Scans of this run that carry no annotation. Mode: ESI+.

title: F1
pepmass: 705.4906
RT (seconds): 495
          mz            I
     139.039            9
     184.073           28
     207.099           26
     223.128           14
     263.125           30
     317.206           11
     322.138           10
     335.147           18
     335.216           17
     391.245           14
     405.228           11
     423.235           42
     424.237           10
     435.235           31
     463.266           26
     475.262           13
     487.265          100
     488.268           26
     504.376            9
     557.345           41
     558.344           16
     559.356            9
     575.354           72
     576.357           23
     577.368           15
     599.390           13
     617.401           32
     618.413           13

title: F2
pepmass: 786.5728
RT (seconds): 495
          mz            I
     107.087            6
     119.087            7
     131.086            6
     135.117            5
     138.093           22
     155.146            5
     156.102            7
     184.074          100
     245.226            7
     257.225            9
     261.219            6
     263.236           16
     273.220           11
     274.249            7
     275.237           12
     278.249            5
     280.262           79
     281.265           13
     290.247           21
     291.251            5
     308.256           11
     378.298            5
     388.321            8
     400.319            6
     554.496            8
     570.488            8
     588.494           10
     589.502            6

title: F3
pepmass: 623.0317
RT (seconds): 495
          mz            I
     204.975            4
     287.950            4
     289.944            6
     291.940            4
     329.957            4
     331.954           13
     351.961            9
     353.956            4
     393.969           21
     395.963            4
     413.978           15
     415.972           12
     455.988           19
     457.982            6
     475.992           24
     477.988           38
     540.005           97
     541.009           13
     558.015           32
     620.704           15
     623.031          100

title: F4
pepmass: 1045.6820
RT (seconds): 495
          mz            I
     277.213           12
     303.231           12
     335.216           13
     351.222           12
     445.255           12
     449.254           13
     536.614           20
     537.310           14
     571.355           12
     589.334           12
     629.363           11
     643.389           16
     655.385           13
     699.449           12
     715.439           13
     741.445           16
     742.456           13
     744.464           12
     757.475           16
     873.562           14
     883.558           13
     884.581           14
     885.583           16
     955.570           23
     957.588           25
     958.589           24
    1043.668           47
    1045.680          100

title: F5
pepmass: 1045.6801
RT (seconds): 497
          mz            I
     335.222           16
     405.224           16
     429.224           16
     461.253           20
     517.344           19
     531.328           16
     589.329           24
     613.368           16
     615.366           16
     699.444           19
     729.452           20
     739.471           17
     741.452           21
     743.472           21
     755.462           21
     769.474           18
     771.482           17
     793.492           15
     873.583           16
     883.570           24
     884.567           18
     885.586           32
     886.558           18
     955.573           50
     956.590           33
     957.599           21
    1043.666          100
    1045.680           94

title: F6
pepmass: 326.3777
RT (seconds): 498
          mz            I
      97.069            7
     105.075            5
     137.130            5
     144.140            6
     150.142            5
     186.216            6
     214.094            5
     239.146            5
     241.732            6
     270.281            7
     283.277            5
     284.327           17
     285.105            7
     285.340            6
     310.309            6
     324.330            8
     324.367            5
     326.376          100

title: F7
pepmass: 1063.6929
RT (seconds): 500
          mz            I
     181.048            6
     333.203           12
     405.223            6
     571.356            7
     589.332           12
     603.347            8
     615.348            7
     617.364            6
     627.354            9
     629.366            8
     657.360            6
     701.449            7
     715.440            7
     717.462            7
     729.461           11
     739.454            6
     743.461            8
     755.435            6
     801.480            7
     889.569           13
     903.585           15
     904.586           10
     933.563           11
     934.559            7
     975.604            9
    1029.686           10
    1061.673           23
    1063.695          100

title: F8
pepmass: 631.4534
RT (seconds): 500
          mz            I
     189.124            4
     195.101            7
     207.099           46
     208.104            4
     233.115           19
     234.118            5
     235.127            4
     247.130            6
     261.145           11
     291.118           13
     305.135           14
     317.209           54
     318.213           10
     319.149            5
     319.223           13
     333.200            7
     335.216            4
     337.235            7
     375.217           10
     389.228           14
     403.245            5
     431.274            5
     501.318          100
     502.322           36
     529.354            6
     530.353            4
     613.448            9
     631.456           18

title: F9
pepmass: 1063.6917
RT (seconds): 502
          mz            I
     333.202            6
     405.227            8
     573.341            6
     587.360            8
     589.333            8
     603.351            7
     615.352            7
     627.355            6
     629.367            6
     631.360            6
     715.440            8
     729.461            7
     739.472            7
     743.472            7
     755.476            7
     757.479            7
     773.451            9
     889.565            9
     901.595            8
     903.581           21
     904.587           12
     917.598            9
     933.561           14
     934.561            6
     975.611            8
    1060.669            6
    1061.676           18
    1063.694          100

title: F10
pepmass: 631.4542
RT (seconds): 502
          mz            I
     189.123            4
     195.098            4
     207.100           37
     208.102            9
     219.095            4
     221.118            4
     233.116           11
     247.133            5
     261.147           19
     263.124            4
     305.134           23
     306.139            5
     317.208           60
     318.213           15
     319.224           13
     320.229            4
     321.234            3
     333.202           10
     335.215            3
     337.234            8
     375.210            4
     389.229            9
     417.253            4
     501.318          100
     502.326           40
     503.325            9
     613.451            9
     631.452           16

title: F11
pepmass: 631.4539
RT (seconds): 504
          mz            I
     107.090            4
     149.095            5
     151.113            3
     155.107            4
     162.137            3
     175.153            4
     195.097            3
     207.102           34
     208.107            6
     221.112            5
     233.115           10
     261.147            9
     305.137           15
     317.209           51
     318.216            5
     319.228           15
     333.203            6
     335.218            3
     337.233            4
     389.231           11
     417.263            9
     501.319          100
     502.324           33
     503.330            4
     505.356            8
     613.451            8
     614.448            3
     631.451           14

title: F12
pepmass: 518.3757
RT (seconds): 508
          mz            I
     249.067           10
     305.131           34
     306.129            8
     361.192          100
     362.196           21
     363.201            4
     417.255           40
     418.259            8
     473.320           13
     474.322            3

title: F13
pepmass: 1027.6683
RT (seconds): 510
          mz            I
     335.222           30
     429.260           23
     445.257           31
     557.336           35
     564.644           24
     565.645           42
     611.344           23
     629.372           41
     630.373           31
     641.361           23
     669.411           31
     685.466           34
     699.438           23
     717.458           34
     723.453           26
     740.471           25
     741.453           53
     781.488           57
     782.482           25
     868.557           23
     869.583           47
     870.581           33
     905.576           30
     939.582           60
     940.576           27
     941.587           46
     942.600           26
    1027.666          100

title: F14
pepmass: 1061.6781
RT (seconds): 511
          mz            I
     333.205           18
     335.218           22
     405.225           22
     561.336           20
     577.338           36
     589.335           29
     601.333           27
     601.363           21
     615.355           20
     617.362           17
     629.370           26
     641.372           27
     643.386           18
     655.382           22
     717.455           28
     729.455           37
     730.462           20
     741.466           17
     743.474           25
     783.463           18
     801.475           60
     802.480           27
     889.569           44
     890.581           22
     891.573           18
     903.583           18
     973.596           45
    1061.681          100

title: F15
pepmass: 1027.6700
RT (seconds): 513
          mz            I
     335.217           32
     445.257           23
     449.250           25
     536.613           72
     537.613           37
     557.347           23
     571.365           26
     629.363           29
     669.406           27
     683.444           26
     699.437           27
     715.437           22
     727.471           24
     739.466           33
     741.458           26
     743.479           34
     755.473           23
     757.483           24
     781.488           24
     809.536           22
     821.531           28
     822.524           24
     853.514           22
     899.558           24
     939.579           41
     940.584           30
     941.598           40
    1027.674          100

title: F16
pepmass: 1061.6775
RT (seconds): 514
          mz            I
     247.132           21
     253.067           23
     265.138           22
     335.216           25
     365.156           20
     393.220           27
     405.224           22
     433.219           22
     477.245           33
     503.258           24
     505.274           20
     577.335           37
     589.331           35
     601.332           32
     603.350           21
     613.339           20
     615.343           21
     629.370           32
     631.363           21
     729.449           28
     743.467           39
     755.473           20
     773.474           40
     889.565           44
     891.583           30
     903.572           21
     973.574           25
    1061.677          100

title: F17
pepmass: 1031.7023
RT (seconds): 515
          mz            I
     335.216           23
     433.256           14
     445.254           13
     505.280           13
     557.345           11
     629.363           21
     669.398           14
     685.450           11
     699.442           12
     699.478           13
     717.451           17
     729.457           11
     739.481           14
     741.453           18
     755.474           17
     769.484           11
     853.496           14
     854.509           11
     867.558           16
     871.586           24
     872.582           14
     901.567           22
     902.579           13
     941.600           34
     942.598           24
     943.604           12
    1029.686           48
    1031.698          100

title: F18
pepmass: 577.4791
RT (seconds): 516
          mz            I
      95.092            7
     107.083           11
     109.104           16
     133.101           13
     138.065            7
     145.035            8
     154.130           11
     163.146            8
     175.153            8
     183.146            7
     235.138            7
     239.242            7
     251.140            7
     264.269            9
     268.301           11
     270.311            7
     273.143            7
     296.333           11
     301.217            8
     324.355           13
     326.377           12
     373.205           12
     405.275           10
     460.224            7
     493.424           12
     562.633           10
     575.368            8
     577.482          100

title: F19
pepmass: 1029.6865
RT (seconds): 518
          mz            I
     335.218           20
     557.342           18
     613.374           16
     627.388           16
     629.363           34
     641.369           13
     643.383           14
     669.393           19
     683.445           15
     685.465           15
     739.477           16
     755.472           18
     757.473           13
     779.502           14
     781.486           39
     782.488           14
     783.497           19
     795.499           19
     853.507           40
     854.515           25
     869.575           14
     871.588           19
     907.592           17
     923.586           19
     941.597          100
     942.601           53
     943.613           24
    1029.689           84

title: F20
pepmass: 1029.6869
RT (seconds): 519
          mz            I
     335.219           30
     445.257           17
     557.346           22
     587.354           17
     589.349           16
     611.350           16
     613.372           21
     617.367           16
     629.367           50
     641.362           18
     643.383           18
     683.438           19
     685.464           18
     699.453           22
     701.454           16
     717.457           23
     741.465           18
     755.471           19
     781.487           33
     783.497           24
     795.495           17
     853.510           21
     869.573           21
     871.597           18
     941.599           81
     942.599           53
     943.600           20
    1029.686          100

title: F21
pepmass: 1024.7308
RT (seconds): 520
          mz            I
      95.087           37
     105.073           42
     121.101           39
     135.118           41
     137.098           34
     139.112           42
     147.118           33
     149.135           39
     173.127           54
     179.137           32
     229.140           43
     241.137           32
     261.222          100
     277.218           46
     333.207           45
     335.218           34
     445.252           36
     489.355           32
     557.344           34
     589.335           53
     597.401           34
     629.359           63
     699.440           38
     741.473           45
     781.486           60
     783.506           41
     813.474           45
     941.602           99

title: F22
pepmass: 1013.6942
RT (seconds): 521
          mz            I
     265.147           15
     277.219           21
     317.208           19
     335.215           23
     487.260           15
     517.353           20
     589.369           25
     667.398           16
     685.424           17
     685.477           19
     699.438           17
     702.472           15
     739.475           15
     741.488           17
     755.501           19
     781.494           16
     797.486           14
     813.526           22
     837.517           18
     852.567           19
     853.576           15
     885.577           22
     907.586           23
     923.584           14
     925.606           75
     926.603           31
    1011.688           22
    1013.687          100

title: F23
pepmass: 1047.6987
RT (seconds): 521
          mz            I
     251.124           22
     477.247           22
     505.293           26
     547.332           30
     571.363           20
     575.331           23
     587.354           19
     589.356           30
     617.368           21
     657.361           26
     685.454           23
     687.456           19
     727.470           23
     731.467           19
     741.452           19
     743.449           20
     745.442           21
     759.486           19
     773.468           19
     783.490           20
     871.553           18
     873.575           39
     874.596           28
     875.590           34
     876.595           21
    1044.674           20
    1045.680           50
    1047.698          100

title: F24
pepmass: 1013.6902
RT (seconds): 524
          mz            I
     310.136           20
     317.211           19
     335.217           22
     449.258           21
     478.374           21
     559.451           72
     560.453           34
     605.461           41
     606.451           24
     613.361           24
     629.364           19
     685.465           23
     699.441           21
     725.462           31
     758.485           18
     773.472           18
     781.512           24
     851.568           21
     853.587           35
     867.591           20
     885.572           19
     907.602           19
     923.591           48
     924.591           34
     925.594           59
     926.599           31
    1011.690           29
    1013.693          100

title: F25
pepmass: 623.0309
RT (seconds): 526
          mz            I
     204.974            4
     269.935            5
     274.933            4
     287.946            4
     289.943            6
     290.928            5
     309.951            4
     329.957            4
     331.953           10
     351.960           10
     352.944            4
     353.956            5
     373.961            5
     393.970           22
     395.966            4
     413.977           16
     415.972           11
     455.985           19
     457.984            7
     475.993           22
     477.988           36
     478.988            4
     540.005           98
     541.006           11
     558.016           33
     620.705           20
     623.032          100

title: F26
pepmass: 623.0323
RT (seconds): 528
          mz            I
     269.936            4
     287.948            4
     289.943            5
     290.928            5
     329.955            4
     331.953            8
     333.950            4
     351.959            7
     353.954            5
     373.962            4
     391.973            4
     393.971           24
     395.965            6
     413.975           14
     415.972           15
     455.988           19
     457.983            6
     475.991           21
     477.988           41
     540.005          100
     541.009           14
     558.016           35
     559.019            4
     620.705           24
     623.031          100

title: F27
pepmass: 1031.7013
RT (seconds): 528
          mz            I
     365.155           14
     405.215           16
     505.276           12
     517.273           11
     531.327           11
     557.339           13
     589.357           11
     613.369           12
     617.377           14
     629.365           22
     699.443           12
     699.472           14
     717.466           15
     769.486           27
     771.503           12
     783.495           19
     785.493           14
     797.512           13
     813.474           11
     857.566           22
     871.598           18
     873.598           13
     901.572           12
     943.613          100
     944.615           55
     945.621           23
    1029.682           23
    1031.700           97

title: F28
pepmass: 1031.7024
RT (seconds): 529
          mz            I
     335.225           15
     389.229           11
     405.224           16
     517.344           11
     587.361           12
     589.337           15
     613.367           13
     629.366           17
     653.367           11
     685.458           11
     699.455           12
     701.454           13
     741.456           19
     742.458           15
     743.477           14
     755.480           14
     783.504           17
     813.477           17
     853.595           14
     857.579           15
     867.569           12
     871.593           23
     872.594           15
     901.570           12
     943.616           77
     944.622           46
    1029.693           14
    1031.707          100

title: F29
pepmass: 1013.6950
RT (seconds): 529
          mz            I
     149.136           32
     173.133           21
     259.241           48
     269.227           29
     303.229          100
     315.232           18
     317.211           15
     325.220           17
     333.200           18
     477.371           59
     478.381           27
     536.604           16
     559.444           95
     560.453           41
     605.461           69
     606.454           16
     619.481           23
     627.386           16
     629.360           16
     665.475           77
     666.475           43
     741.460           19
     869.582           17
     923.588           16
     925.606           17
     927.614           19
    1011.668           24
    1013.690           46

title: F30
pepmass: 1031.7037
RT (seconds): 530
          mz            I
     335.222           14
     389.226           13
     405.219           14
     571.358           13
     573.340           13
     587.349           13
     589.327           36
     601.345           16
     603.351           15
     629.365           19
     643.383           14
     655.384           13
     719.466           18
     741.458           29
     743.476           26
     755.469           14
     781.492           21
     813.482           16
     867.570           14
     869.582           14
     871.589           23
     873.611           16
     901.560           18
     903.576           19
     943.612           46
     944.626           23
    1029.676           19
    1031.703          100

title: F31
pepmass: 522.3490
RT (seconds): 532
          mz            I
      97.065           19
      98.069           19
     100.073           19
     135.115           19
     153.121           18
     157.102           24
     165.094           25
     173.128           23
     179.146           19
     191.177           19
     209.095           20
     217.121           19
     253.045           21
     260.178           19
     267.268           35
     268.301           37
     269.306           21
     270.316           74
     277.218           22
     282.319           24
     284.333           43
     296.333           83
     310.112           26
     312.368           23
     340.388           30
     352.404           19
     520.465           19
     520.585          100

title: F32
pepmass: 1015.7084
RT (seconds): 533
          mz            I
     305.142           21
     335.212           22
     533.347           23
     536.609           22
     559.363           23
     587.358           21
     601.361           20
     687.479           21
     697.429           24
     699.449           20
     701.466           20
     702.476           24
     729.471           25
     741.489           29
     743.475           23
     755.496           21
     783.505           27
     797.501           26
     837.513           21
     855.598           39
     871.592           29
     885.573           20
     925.597           43
     926.618           20
     927.616           87
     928.624           48
    1013.693           53
    1015.708          100

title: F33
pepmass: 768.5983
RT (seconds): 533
          mz            I
     144.094            7
     200.133            6
     236.148           45
     237.151            9
     257.190            6
     412.272            9
     456.368           17
     457.367            6
     474.379          100
     475.384           34
     494.344            9
     495.364           10
     496.361           12
     512.355           41
     513.359           13
     528.394            8
     680.509           22
     681.507           12
     732.573           12
     733.582            8
     734.590           72
     735.600           27
     736.605           14
     750.468            8
     750.588           66
     751.589           40
     752.591           10
     768.599            7

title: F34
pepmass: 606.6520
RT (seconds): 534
          mz            I
      95.053            3
      95.087            4
     121.108            2
     131.087            3
     159.112            2
     163.118            3
     179.180            2
     191.054            3
     191.186            2
     192.107            2
     213.156            2
     245.228            3
     260.206            2
     267.269            5
     275.201            6
     284.331            4
     296.329            5
     313.272            3
     323.327            3
     340.395            4
     352.388            8
     399.403            2
     433.295            3
     437.258            3
     590.657            7
     604.485            2
     604.654            5
     606.655          100

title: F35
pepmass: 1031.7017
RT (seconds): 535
          mz            I
     240.062           22
     265.140           27
     335.219           35
     389.226           23
     433.254           29
     492.266           25
     505.280           31
     517.352           23
     617.359           20
     643.384           23
     645.369           21
     669.394           25
     683.443           22
     715.444           22
     717.449           24
     729.469           24
     737.425           26
     739.477           33
     743.485           24
     755.468           20
     807.509           26
     859.600           29
     902.580           22
     941.595           34
     942.584           23
     943.616           29
    1029.693           47
    1031.710          100

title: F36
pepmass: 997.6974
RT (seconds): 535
          mz            I
     265.144           12
     317.212           11
     335.218           27
     375.252           16
     627.379           10
     667.449           20
     685.482           14
     686.473           11
     727.476           31
     739.478           14
     740.501           12
     757.487           33
     758.498           16
     796.580           16
     797.520           12
     821.515           43
     822.526           18
     861.599           12
     869.578           19
     891.598           40
     892.594           35
     909.604          100
     910.616           44
     911.607           26
     961.681           10
     979.698           10
     995.685           10
     997.703           59

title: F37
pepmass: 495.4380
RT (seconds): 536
          mz            I
     107.089           12
     121.063           10
     121.102           10
     133.034           14
     135.082           10
     137.137           15
     138.064           11
     151.129           12
     242.284           20
     253.256           13
     254.285           11
     256.290           14
     259.232           15
     263.216           10
     284.335           13
     291.194           10
     293.134           10
     300.322           11
     301.335           11
     326.377           11
     338.377           28
     364.369           13
     421.226           16
     436.485           11
     453.786           14
     493.224           25
     493.544           21
     495.435          100

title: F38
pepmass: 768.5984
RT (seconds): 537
          mz            I
     236.151           65
     237.153            5
     332.175            4
     412.276            6
     442.271            5
     456.371           21
     457.371            6
     474.377          100
     475.382           40
     476.387            5
     494.343           18
     496.367           12
     512.359           24
     513.359            8
     514.359            4
     528.381            7
     639.494            4
     652.508            5
     680.506           15
     681.511            9
     732.577            4
     733.571            4
     734.592           57
     735.597           32
     736.591            6
     750.583           58
     751.585           28
     752.595            9

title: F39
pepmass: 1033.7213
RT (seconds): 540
          mz            I
     195.064           10
     389.231           13
     405.220           16
     545.336           12
     571.338            9
     587.352           15
     589.337           30
     590.341            9
     603.353           12
     617.358           14
     715.448           13
     717.458            9
     727.467            9
     729.465           12
     731.471           10
     743.472           21
     757.483           10
     758.501           10
     769.486           17
     770.489           19
     783.511           12
     859.593           18
     860.590           11
     873.610           14
     903.576           24
     904.607           13
    1031.703           19
    1033.714          100

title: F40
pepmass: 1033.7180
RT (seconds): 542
          mz            I
     433.211           13
     589.340           27
     613.337           20
     615.358           14
     641.371           13
     717.466           16
     729.454           27
     739.477           13
     741.473           20
     743.477           48
     744.484           18
     745.475           13
     755.446           14
     757.500           13
     770.478           14
     773.460           15
     783.504           23
     859.587           29
     869.591           14
     871.611           18
     873.612           18
     874.599           13
     885.568           19
     903.584           61
     904.594           23
    1030.681           15
    1031.707           15
    1033.726          100

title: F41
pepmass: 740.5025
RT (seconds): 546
          mz            I
     236.147           10
     262.251           31
     280.268           11
     403.201           10
     453.183           11
     479.232           28
     480.243           10
     509.244           25
     527.254           16
     535.298           61
     536.301           20
     551.343           10
     583.318           15
     584.329           10
     591.358          100
     592.367           35
     593.377            9
     606.462            9
     639.374           23
     640.378           13
     641.373            9
     647.423           97
     648.425           55
     649.430           29
     695.449           27
     696.451           12
     738.618           15
     740.506            9

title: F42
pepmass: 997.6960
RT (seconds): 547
          mz            I
     317.207           19
     335.217           48
     597.377           36
     627.380           22
     667.454           23
     669.396           59
     670.403           24
     709.426           20
     725.490           36
     739.476           30
     740.475           27
     757.486           33
     769.495           28
     781.494           25
     791.508           28
     803.506           35
     804.510           23
     821.515          100
     822.522           54
     869.577           33
     870.583           19
     891.598           46
     892.602           32
     909.610           84
     910.611           73
     911.619           78
     912.630           40
     997.694           34

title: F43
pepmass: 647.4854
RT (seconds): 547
          mz            I
      97.100            6
     138.032           11
     177.090           10
     193.115            8
     198.048            7
     211.056           11
     230.045            7
     247.131           15
     253.096            8
     276.225           13
     277.219            8
     295.144            7
     303.151           13
     309.163            8
     317.214            7
     335.220           15
     391.241           12
     407.273           16
     449.320           12
     463.343           12
     507.368           10
     518.386           10
     559.397          100
     560.396           27
     561.399            6
     629.463            9
     630.477            9
     647.483           26

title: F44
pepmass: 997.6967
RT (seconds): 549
          mz            I
     335.218           59
     433.258           31
     445.254           36
     449.250           27
     505.278           33
     557.352           34
     585.375           32
     587.351           31
     597.376           30
     669.390           28
     717.451           27
     725.496           27
     739.481           48
     740.478           29
     757.487           45
     781.484          100
     782.492           41
     821.516           68
     851.573           42
     852.576           28
     869.574           76
     870.574           45
     891.590           33
     909.603           66
     910.609           63
     911.617           77
     912.627           36
     997.697           61

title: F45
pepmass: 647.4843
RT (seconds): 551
          mz            I
     133.104            5
     138.028            4
     188.125            5
     195.099            4
     207.107           11
     211.054            5
     235.096           11
     247.133            7
     263.127           20
     286.150            7
     293.134            5
     313.268            6
     317.206            6
     335.214            4
     335.257            6
     340.390            8
     341.393            4
     389.239            5
     391.245            5
     411.353            5
     519.364          100
     520.361           20
     521.375            7
     559.399           10
     627.473            5
     644.466            4
     645.444            5
     645.496            8

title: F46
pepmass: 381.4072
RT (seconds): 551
          mz            I
      95.090           50
     126.090           54
     131.084           51
     137.121           53
     157.105           45
     158.104           40
     193.023           47
     223.155           43
     240.235           47
     291.193           46
     327.382           45
     340.394          100
     378.396           51

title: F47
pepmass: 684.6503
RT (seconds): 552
          mz            I
     109.103            3
     252.269           14
     264.267           56
     265.258           19
     270.280            9
     282.226            3
     282.278          100
     283.283           15
     300.288           43
     301.294            7
     318.299            6
     366.392            4
     384.381            6
     648.629            7
     649.625            5
     666.636           28
     667.646           17
     668.642            3
     684.654            4

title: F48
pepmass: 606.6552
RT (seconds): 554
          mz            I
     121.102            2
     149.157            2
     195.100            9
     223.157            2
     240.195            2
     261.259            2
     267.269            9
     268.293            5
     269.298            3
     283.249            2
     284.333            7
     291.224            2
     294.322            2
     296.327            5
     297.328            2
     317.225            2
     323.329            9
     324.364            2
     327.373            2
     328.359            3
     352.390            9
     507.376            3
     590.651            3
     591.660            3
     604.425            2
     604.633            3
     604.668            5
     606.652          100

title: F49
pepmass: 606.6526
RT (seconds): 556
          mz            I
     135.119            3
     137.100            2
     151.112            2
     153.061            2
     153.127            2
     158.073            2
     163.110            2
     179.180            2
     181.130            2
     261.266            2
     267.265           10
     268.296            2
     282.310            4
     284.327            4
     289.248            2
     296.331           13
     298.308            3
     323.332            5
     324.360            2
     327.386            2
     351.247            2
     352.398            2
     479.335            2
     508.407            3
     543.513            2
     604.626            5
     604.689            3
     606.657          100

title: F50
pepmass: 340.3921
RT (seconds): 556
          mz            I
      95.089            2
     125.118            2
     135.117            3
     156.103            2
     184.072            2
     194.190            2
     215.090            2
     322.346            5
     323.132            2
     324.333            2
     338.344            3
     340.392          100

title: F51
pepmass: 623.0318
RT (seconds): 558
          mz            I
     268.298           10
     287.949            6
     289.941            7
     290.926            4
     291.938            5
     300.326            4
     331.954            9
     351.961            9
     352.948            4
     353.957            6
     373.965            5
     391.973            4
     393.970           24
     395.964            5
     413.974           13
     415.972           17
     455.987           22
     457.981            6
     475.995           24
     477.990           49
     478.988            4
     540.006          100
     541.010           15
     558.016           30
     559.024            4
     620.702           45
     623.032           91

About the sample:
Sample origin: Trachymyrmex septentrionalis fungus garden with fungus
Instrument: maXis
Study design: Fungus gardens of the ant Trachymyrmex septentrionalis colonized with the fungal strain JKS1884 were deconstructed into many sub-samples and extracted for metabolomics. The design maps chemistry across fungus garden pieces, with ants, blanks and standards as controls.
Method: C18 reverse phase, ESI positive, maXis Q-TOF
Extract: dichloromethane-methanol 2:1
Material: fungus garden
Strain: JKS1884
Title: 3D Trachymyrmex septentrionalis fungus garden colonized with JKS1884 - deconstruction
